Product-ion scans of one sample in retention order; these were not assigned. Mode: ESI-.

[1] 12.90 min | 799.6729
mz,intensity
60.9470,12
78.9581,100
168.0425,64
215.0303,5
281.2503,7
702.4984,9

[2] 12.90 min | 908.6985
mz,intensity
71.0128,31
89.0234,100
101.0234,58
119.0345,30
343.1424,25
452.4108,46
498.0139,26
571.8876,30
702.0914,43
702.2041,36

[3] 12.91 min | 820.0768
mz,intensity
60.9457,37
95.0002,18
121.8834,13
202.0249,13
227.7581,14
295.7345,15
298.2235,13
301.7044,27
388.9651,16
533.3720,20
701.9316,19
820.0717,100

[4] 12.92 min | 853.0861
mz,intensity
60.9444,25
78.9581,20
168.0432,16
213.0141,18
301.7082,24
701.5134,20
853.0902,100

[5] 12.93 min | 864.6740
mz,intensity
60.9421,100
214.0199,52
506.5466,35
702.7024,39
702.8183,44
753.1350,38
790.2864,41

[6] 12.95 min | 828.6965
mz,intensity
59.0128,100
60.9454,8
65.0468,4
71.0129,33
78.9578,5
89.0235,87
101.0234,35
113.0236,18
119.0341,25
179.0549,5
239.2386,4
255.2338,6
279.2323,7
281.2487,14
282.2813,7
337.3476,6
339.3274,6
403.3480,5
410.6731,4
444.5437,4
465.1288,5
648.6246,8
702.0964,6
702.2166,8

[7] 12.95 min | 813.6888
mz,intensity
60.9465,6
78.9580,100
168.0426,65
215.0308,37
813.6898,31

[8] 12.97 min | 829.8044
mz,intensity
59.0128,100
60.9456,21
63.9055,7
71.0128,38
75.9992,7
85.0286,9
89.0234,83
101.0235,40
113.0237,11
119.0342,22
281.2487,16
445.5127,8
649.6353,19
701.3732,12
829.8098,49

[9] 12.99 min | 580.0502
mz,intensity
60.9448,1
60.9481,1
367.0353,9
491.0459,1
559.0371,2
560.0455,2
580.0502,100

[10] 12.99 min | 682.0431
mz,intensity
51.0450,3
60.9439,7
60.9472,7
143.0105,24
213.0141,40
229.0099,7
301.7048,10
450.8630,5
453.0333,100
650.0549,9
682.0428,52

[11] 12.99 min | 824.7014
mz,intensity
59.0128,100
71.0128,40
89.0235,76
101.0235,50
113.0231,20
119.0340,30
119.8925,10
130.8741,12
136.0434,11
219.0831,56
507.2200,12

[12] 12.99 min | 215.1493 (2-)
mz,intensity
60.5926,8
62.1503,4
78.1447,4
78.3338,5
83.4083,6
85.3881,5
116.9950,10
125.8723,100
126.8804,9
127.8693,5
128.9947,14
153.1280,9
157.8626,31
159.0417,14
164.9955,7
166.9920,31
167.0084,6
171.1026,9
182.8592,53
194.9873,57
195.0068,18
197.1182,9
219.0649,9
219.0912,17

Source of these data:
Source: Danio rerio
Acquired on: Thermo Q Exactive HF-X Orbitrap
Run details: material: muscle; method: reversed phase C18, positive/negative switching, lipidomics; genotype: wild type; time: 4 weeks; chromatography: Reversed phase; ACQUITY UPLC BEH C18 (100 x 2.1mm,1.7um)
Study: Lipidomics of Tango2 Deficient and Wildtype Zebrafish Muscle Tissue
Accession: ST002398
